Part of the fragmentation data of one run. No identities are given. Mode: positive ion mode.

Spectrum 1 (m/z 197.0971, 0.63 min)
- 83.0496,13
- 96.0432,90
- 97.0541,24
- 101.0583,67
- 110.0289,17
- 121.0678,27
- 133.0736,23
- 137.0585,12
- 139.0524,17
- 151.0772,17
- 153.0569,21
- 154.0701,18
- 174.9715,21
- 176.0104,20
- 177.1147,19
- 197.0981,100

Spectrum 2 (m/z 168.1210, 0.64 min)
- 79.0539,5
- 84.9596,11
- 89.0588,26
- 125.9846,5
- 126.9620,5
- 139.9812,4
- 145.0658,5
- 151.0967,100
- 153.9811,3
- 162.0012,6

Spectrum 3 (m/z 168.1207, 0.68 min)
- 81.0682,7
- 84.9592,16
- 86.9613,11
- 89.0606,48
- 107.0714,10
- 115.9562,10
- 116.9610,6
- 121.9898,6
- 125.9860,5
- 144.9581,8
- 145.9701,10
- 150.0543,8
- 151.0966,100
- 162.0018,8

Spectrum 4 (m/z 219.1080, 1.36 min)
- 160.0944,24
- 186.9310,31
- 194.9422,19
- 200.9899,18
- 202.1077,25
- 203.0230,20
- 216.9496,29
- 217.1035,100
- 219.1078,64

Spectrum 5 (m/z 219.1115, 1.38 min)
- 90.9757,11
- 109.0636,14
- 112.0718,8
- 135.9187,12
- 159.0085,9
- 166.9803,13
- 176.9291,16
- 177.0136,11
- 194.9552,10
- 202.1108,12
- 217.0755,8
- 217.1037,100

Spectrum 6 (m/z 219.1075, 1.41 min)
- 85.9496,34
- 90.0571,24
- 124.0746,24
- 148.0578,20
- 153.9256,40
- 158.0630,29
- 184.0936,38
- 193.0677,44
- 196.9333,22
- 212.9638,17
- 217.1033,100

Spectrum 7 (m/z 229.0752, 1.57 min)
- 125.0958,51
- 144.0436,56
- 151.0388,30
- 153.9562,27
- 159.9674,90
- 163.0566,41
- 163.9170,51
- 165.0513,29
- 181.9443,32
- 186.9523,70
- 193.0512,43
- 204.8673,33
- 204.9607,36
- 211.0596,100

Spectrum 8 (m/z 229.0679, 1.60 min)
- 91.0531,67
- 123.0412,80
- 138.0941,73
- 139.0944,50
- 145.9264,95
- 149.0945,100
- 153.9531,55
- 165.0571,62
- 181.9490,60
- 204.9647,58
- 211.0551,60
- 222.9923,62

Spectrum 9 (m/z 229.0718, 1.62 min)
- 81.0713,56
- 116.9451,32
- 128.9493,44
- 130.0795,64
- 142.9657,38
- 145.9379,34
- 147.0350,62
- 163.9475,76
- 163.9638,56
- 165.0525,100
- 179.9286,50
- 181.9491,52
- 186.9535,46
- 204.9627,34
- 205.0382,46
- 211.0563,56
- 223.0083,56

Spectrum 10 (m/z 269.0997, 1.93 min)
- 97.9669,7
- 136.0835,5
- 137.0606,6
- 139.1284,11
- 154.9393,10
- 165.1550,9
- 184.9689,5
- 192.0991,8
- 210.1076,7
- 224.1218,7
- 228.9374,5
- 233.0923,9
- 242.0076,6
- 245.9610,9
- 251.0913,7
- 251.1594,7
- 267.1649,5
- 269.1006,100

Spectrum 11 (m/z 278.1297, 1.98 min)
- 86.0987,13
- 116.0714,51
- 121.0595,10
- 135.0472,13
- 136.0756,20
- 145.0619,9
- 188.1057,9
- 195.9111,10
- 200.0808,10
- 203.0876,11
- 207.0589,14
- 225.0730,11
- 236.0015,9
- 244.0980,11
- 246.0733,11
- 259.0592,8
- 259.0830,14
- 259.1162,100
- 260.0664,14
- 260.1229,18

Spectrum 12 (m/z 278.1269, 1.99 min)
- 114.0585,16
- 116.0684,11
- 123.0475,20
- 125.0968,11
- 126.0242,10
- 136.0641,12
- 137.0810,8
- 138.0614,18
- 169.0497,8
- 181.0563,12
- 181.1219,10
- 191.0941,9
- 194.0329,12
- 208.9996,10
- 211.0038,12
- 236.9332,12
- 243.0851,9
- 254.9479,12
- 255.8763,10
- 259.1158,100
- 260.1097,25
- 272.9196,11
- 278.1286,47

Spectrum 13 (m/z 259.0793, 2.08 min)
- 132.1021,44
- 149.0152,53
- 150.0561,29
- 152.1105,31
- 161.1315,37
- 167.0786,49
- 168.0423,35
- 200.0921,35
- 214.8619,50
- 234.9552,26
- 236.9901,28
- 240.1563,41
- 254.9513,50
- 259.0821,100

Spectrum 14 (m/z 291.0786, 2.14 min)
- 77.0054,4
- 110.0644,4
- 138.0671,8
- 139.0860,7
- 145.0181,4
- 147.0578,8
- 151.0951,8
- 161.1246,7
- 165.0639,4
- 177.0398,5
- 179.1020,5
- 181.0365,4
- 183.0338,4
- 202.0883,5
- 205.1254,4
- 206.1283,4
- 210.1154,7
- 213.1513,5
- 221.0101,6
- 221.0913,7
- 223.0342,7
- 225.0480,7
- 231.0849,20
- 232.0763,5
- 247.0439,6
- 247.0856,5
- 248.0395,9
- 248.1683,5
- 249.0394,5
- 250.1213,6
- 251.0768,8
- 269.9002,9
- 271.1050,5
- 279.0510,4
- 289.0925,100
- 291.0823,51

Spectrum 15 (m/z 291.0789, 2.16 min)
- 107.0467,7
- 127.9926,5
- 151.0356,4
- 153.1030,5
- 169.0351,4
- 176.0811,6
- 218.0266,8
- 229.0725,4
- 230.0705,6
- 231.0837,11
- 233.0658,4
- 237.1170,7
- 243.0996,5
- 246.8206,6
- 246.8883,5
- 247.0811,9
- 249.0441,4
- 249.9264,5
- 255.7360,6
- 265.0948,4
- 289.0889,100

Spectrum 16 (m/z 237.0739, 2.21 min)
- 116.0718,6
- 124.0746,5
- 127.0853,4
- 131.0674,5
- 151.0953,18
- 172.0946,7
- 174.0539,9
- 193.0695,6
- 200.8844,8
- 204.9474,6
- 209.0961,6
- 213.9191,5
- 214.9279,5
- 215.9132,6
- 220.0949,6
- 220.1346,4
- 227.0145,4
- 229.0966,4
- 231.9371,6
- 233.0169,6
- 237.0718,100

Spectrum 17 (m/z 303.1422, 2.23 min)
- 83.0851,5
- 85.0279,6
- 120.9663,5
- 125.0201,7
- 147.9081,3
- 158.0357,4
- 181.0274,5
- 184.0569,5
- 197.0738,6
- 200.0749,5
- 207.0142,6
- 212.1262,5
- 213.1389,7
- 235.0128,3
- 255.0227,5
- 256.0456,5
- 256.1788,6
- 285.0620,4
- 285.1253,4
- 287.1559,4
- 299.0150,5
- 299.1445,7
- 301.1784,8
- 303.1426,100

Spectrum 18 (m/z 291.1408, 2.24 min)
- 116.0700,6
- 120.0786,5
- 124.0889,6
- 129.1024,7
- 135.0591,6
- 170.1159,8
- 176.9359,5
- 190.1264,7
- 201.0317,6
- 204.9021,6
- 207.0630,7
- 207.9832,5
- 217.0037,6
- 230.0485,8
- 234.9995,10
- 239.0174,5
- 247.0713,5
- 256.9431,6
- 259.1157,13
- 264.0212,10
- 266.1773,6
- 268.0789,6
- 280.9059,10
- 289.1293,6
- 291.1386,100

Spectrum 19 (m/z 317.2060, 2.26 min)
- 87.0446,55
- 88.0502,6
- 97.0252,4
- 101.0609,10
- 125.0675,5
- 126.0933,4
- 131.0682,14
- 135.0795,4
- 152.0683,4
- 154.1208,13
- 162.0436,4
- 162.0638,4
- 163.0866,4
- 172.1315,87
- 173.1305,6
- 174.1411,4
- 175.0957,33
- 176.1020,4
- 182.1139,7
- 184.1246,5
- 186.9846,5
- 202.0907,4
- 210.1053,5
- 223.0845,5
- 242.1072,8
- 244.1453,5
- 245.1315,8
- 259.1057,4
- 262.1074,4
- 263.1488,46
- 265.1485,8
- 275.1126,4
- 307.0356,4
- 315.1681,6
- 315.2184,6
- 317.2079,100

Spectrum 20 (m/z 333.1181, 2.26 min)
- 121.0801,6
- 148.0778,4
- 158.0556,7
- 170.0813,8
- 181.0934,7
- 184.0667,7
- 190.0269,4
- 190.0368,6
- 190.9997,5
- 201.1084,5
- 210.0377,7
- 217.1045,5
- 227.1199,5
- 231.0808,38
- 238.9718,7
- 254.1414,6
- 256.0477,4
- 258.8260,7
- 264.0285,6
- 266.0519,6
- 267.0310,4
- 271.0498,5
- 275.1067,5
- 276.1331,6
- 279.0721,5
- 282.0306,15
- 288.0165,8
- 289.0960,11
- 290.0870,5
- 297.0839,3
- 317.1236,4
- 319.2234,5
- 331.0987,5
- 331.1623,7
- 333.1176,100

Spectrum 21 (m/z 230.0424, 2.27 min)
- 86.0967,6
- 121.0706,7
- 154.0854,5
- 212.0858,7
- 230.0447,100

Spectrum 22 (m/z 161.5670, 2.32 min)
- 100.9870,15
- 104.0279,15
- 115.0834,21
- 116.0793,10
- 117.0321,16
- 118.0286,19
- 118.9999,14
- 125.0577,13
- 126.0435,47
- 127.0483,16
- 129.0264,17
- 134.0621,15
- 135.0533,31
- 136.0424,12
- 139.0537,100
- 139.9800,9
- 140.0524,12
- 142.9394,14
- 143.0642,13
- 145.0225,30
- 147.0327,12
- 148.0569,94
- 149.0614,12

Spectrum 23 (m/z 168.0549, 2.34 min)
- 91.0228,4
- 100.0313,5
- 126.0428,15
- 135.0515,4
- 139.0531,11
- 142.9523,2
- 144.9612,3
- 145.0190,3
- 146.0430,4
- 148.0548,5
- 149.0219,2
- 163.0277,7
- 168.0546,100

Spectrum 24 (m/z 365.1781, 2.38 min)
- 101.0561,2
- 153.0197,2
- 158.1227,3
- 171.0713,2
- 189.0423,2
- 190.1225,2
- 191.0888,2
- 211.0890,2
- 219.1217,2
- 228.0042,2
- 228.8331,1
- 249.0996,1
- 249.8723,2
- 259.1151,2
- 261.0913,2
- 261.1152,2
- 277.0946,3
- 288.2020,2
- 300.8326,2
- 303.0758,2
- 313.1745,4
- 321.1260,2
- 323.1488,3
- 330.1371,2
- 339.1857,2
- 347.1642,53
- 348.1683,10
- 362.8679,1
- 363.1281,3
- 363.1661,6
- 363.2657,2
- 365.1784,100

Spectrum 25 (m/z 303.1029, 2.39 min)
- 90.0658,5
- 134.0885,4
- 139.0355,3
- 144.0995,5
- 145.0924,5
- 151.0047,4
- 151.0747,4
- 151.1111,5
- 182.9308,4
- 187.1323,4
- 194.1352,7
- 195.0978,3
- 197.0555,6
- 198.1344,4
- 213.0750,4
- 225.9350,5
- 232.0734,6
- 233.0057,5
- 235.0567,7
- 245.0449,7
- 245.1285,5
- 273.1364,4
- 283.0949,3
- 284.1879,5
- 301.1192,4
- 301.1765,4
- 303.1047,100

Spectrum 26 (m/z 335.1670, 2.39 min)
- 128.0824,4
- 133.0778,4
- 134.0916,3
- 151.0630,5
- 189.0530,3
- 204.8884,5
- 206.0571,6
- 233.0692,4
- 246.1474,3
- 259.0300,5
- 275.1109,11
- 275.1361,4
- 303.1400,47
- 304.1110,4
- 304.1370,4
- 326.7662,3
- 333.1175,70
- 333.1698,4
- 333.2016,3
- 335.1674,100

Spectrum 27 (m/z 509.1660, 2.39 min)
- 125.0592,5
- 131.0252,8
- 169.0378,9
- 195.0555,6
- 196.0960,5
- 197.0594,5
- 198.0805,9
- 205.0154,4
- 209.0843,6
- 217.0324,8
- 232.1135,5
- 270.0414,7
- 275.1747,6
- 287.1517,12
- 294.0027,8
- 294.0831,5
- 310.1061,8
- 319.2303,4
- 327.2043,14
- 339.0609,7
- 349.1738,11
- 351.1215,7
- 357.0444,8
- 361.1080,4
- 367.2929,5
- 375.1410,7
- 380.0752,5
- 433.0932,7
- 447.6934,8
- 465.0480,5
- 465.1340,5
- 489.1976,6
- 507.0994,5
- 507.2495,5
- 509.1638,100

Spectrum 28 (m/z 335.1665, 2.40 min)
- 87.1012,2
- 99.9871,3
- 121.0642,3
- 131.0525,2
- 133.0080,2
- 173.0561,2
- 174.1081,3
- 175.0537,2
- 184.0862,3
- 185.1165,2
- 194.0926,2
- 195.1259,2
- 199.1253,2
- 215.1203,3
- 228.0729,3
- 234.1349,2
- 239.0139,2
- 239.1031,5
- 243.0790,2
- 254.0673,3
- 259.1656,3
- 266.0613,2
- 269.7353,2
- 275.1060,3
- 291.0943,2
- 303.1016,2
- 303.1425,47
- 304.1493,3
- 305.1067,2
- 318.1453,3
- 320.1384,2
- 333.0435,3
- 333.1155,37
- 333.1531,4
- 333.2133,2
- 335.1679,100

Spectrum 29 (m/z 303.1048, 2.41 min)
- 89.0589,4
- 116.0696,6
- 117.0752,5
- 130.0625,5
- 145.0948,6
- 157.1353,5
- 163.0374,5
- 187.1033,4
- 195.0944,6
- 202.8768,6
- 204.1113,7
- 211.0937,4
- 217.0653,4
- 223.0745,5
- 229.0368,4
- 231.0751,4
- 239.0231,7
- 242.0682,5
- 253.0592,6
- 261.0331,6
- 274.9333,4
- 301.1210,8
- 301.1923,3
- 303.1039,100

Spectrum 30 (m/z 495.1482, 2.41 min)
- 91.0497,7
- 122.0684,5
- 161.0903,9
- 178.9309,9
- 222.1149,5
- 232.9188,10
- 243.1219,9
- 265.0505,5
- 274.8453,7
- 276.8645,5
- 285.0875,5
- 287.0740,9
- 301.1028,9
- 303.1612,8
- 312.0844,7
- 326.9540,6
- 328.9562,15
- 346.1729,6
- 375.1993,13
- 381.0570,5
- 386.1689,5
- 393.2015,5
- 403.2415,6
- 406.1014,7
- 415.1942,5
- 435.0223,8
- 448.9971,5
- 450.9320,7
- 458.0403,7
- 459.1301,6
- 470.1984,12
- 474.2684,5
- 475.1830,9
- 493.1402,5
- 493.1830,8
- 495.1459,100

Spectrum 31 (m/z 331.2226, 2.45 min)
- 86.0996,6
- 89.0592,6
- 91.0659,3
- 101.0605,4
- 101.0773,3
- 112.0803,6
- 127.0596,3
- 131.0491,3
- 133.0828,5
- 135.0891,9
- 137.0824,3
- 153.0742,4
- 156.1072,3
- 156.9659,3
- 168.1360,17
- 175.0939,6
- 186.1484,65
- 187.1548,3
- 188.1547,3
- 196.1332,12
- 198.1151,4
- 198.1502,3
- 208.8804,3
- 214.1130,3
- 237.0783,4
- 250.9760,3
- 252.7930,3
- 253.1200,3
- 258.9143,3
- 273.0980,4
- 287.1273,3
- 314.1041,4
- 319.9924,4
- 329.1491,3
- 329.2010,12
- 331.2239,100

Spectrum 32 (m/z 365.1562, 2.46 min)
- 319.1375,2
- 363.1627,100
- 365.1575,63

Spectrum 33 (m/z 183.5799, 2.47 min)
- 95.0907,8
- 113.9655,12
- 117.0402,9
- 118.9969,6
- 120.0064,4
- 121.0646,6
- 121.9350,5
- 124.9925,5
- 126.0419,37
- 131.9714,5
- 139.0504,42
- 141.9583,7
- 145.0132,7
- 148.0571,8
- 149.0588,7
- 149.9838,6
- 159.9658,27
- 161.0644,100
- 161.1203,11
- 163.0293,37
- 164.0329,5
- 171.9749,5
- 181.0367,6

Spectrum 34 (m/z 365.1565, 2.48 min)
- 305.1570,7
- 363.1624,100
- 365.1570,30

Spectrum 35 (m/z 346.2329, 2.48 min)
- 89.0598,40
- 90.0633,3
- 133.0857,41
- 134.0902,5
- 177.1121,18
- 178.1145,3
- 221.1375,6
- 239.1490,4
- 283.1753,3
- 327.2014,100
- 328.2043,28
- 329.2057,5
- 344.2274,6

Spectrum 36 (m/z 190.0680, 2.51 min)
- 100.9935,4
- 101.0597,3
- 121.9696,4
- 126.0450,11
- 139.0541,15
- 146.0603,4
- 148.0521,4
- 161.0659,25
- 163.0278,6
- 167.9769,4
- 170.0941,4
- 171.0897,5
- 177.0423,10
- 183.9506,6
- 190.0672,100

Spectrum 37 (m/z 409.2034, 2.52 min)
- 116.0580,3
- 133.0639,2
- 133.9703,3
- 149.0609,3
- 151.0750,2
- 168.0490,2
- 178.9285,2
- 189.0468,2
- 190.0852,2
- 208.0631,3
- 208.0977,3
- 217.0592,3
- 227.1982,2
- 228.1001,2
- 243.0576,3
- 259.0573,2
- 292.1566,3
- 297.2173,3
- 303.9787,3
- 312.1580,3
- 320.0715,3
- 338.9077,2
- 349.1952,3
- 360.1299,3
- 365.1456,7
- 367.0993,2
- 376.3317,2
- 379.9544,2
- 391.1917,34
- 392.1875,2
- 393.1971,2
- 399.7097,2
- 407.1058,8
- 407.1866,9
- 407.2242,2
- 409.2055,100

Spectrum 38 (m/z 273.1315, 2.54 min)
- 107.0686,5
- 116.0711,5
- 145.1004,3
- 164.1118,4
- 168.9845,3
- 172.0528,3
- 191.0361,4
- 199.0296,4
- 203.0242,4
- 230.0294,5
- 241.0174,8
- 243.1243,7
- 251.1483,5
- 256.0803,3
- 266.9138,3
- 271.1056,4
- 273.1304,100

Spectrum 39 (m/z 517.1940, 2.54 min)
- 89.0474,6
- 137.0223,10
- 159.0993,8
- 179.1128,6
- 206.0551,6
- 215.0905,10
- 215.1245,9
- 224.8792,6
- 231.1686,8
- 243.9581,7
- 248.9731,6
- 270.2906,10
- 297.0040,6
- 316.9997,7
- 327.2054,8
- 329.0239,6
- 339.0363,9
- 383.0775,7
- 392.9704,9
- 411.1523,10
- 434.2826,5
- 437.1034,8
- 437.2385,100
- 437.8679,8
- 438.2433,30
- 438.4851,7
- 439.0884,9
- 439.2364,12
- 445.1466,6
- 457.0724,7
- 470.1949,8
- 474.0999,7
- 500.2071,6
- 513.0791,6
- 515.2236,22
- 515.2663,16

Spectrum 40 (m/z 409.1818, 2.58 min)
- 407.1878,100
- 409.1840,46

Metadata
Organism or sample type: Homo sapiens
MS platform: maXis impact HD
Material: stool (fecal swab)
Method: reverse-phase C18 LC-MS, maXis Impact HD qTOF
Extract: 90% ethanol-water
Data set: American Gut Phase 1 - Metabolomics
Tags: human, stool, fecal, metabolome
MassIVE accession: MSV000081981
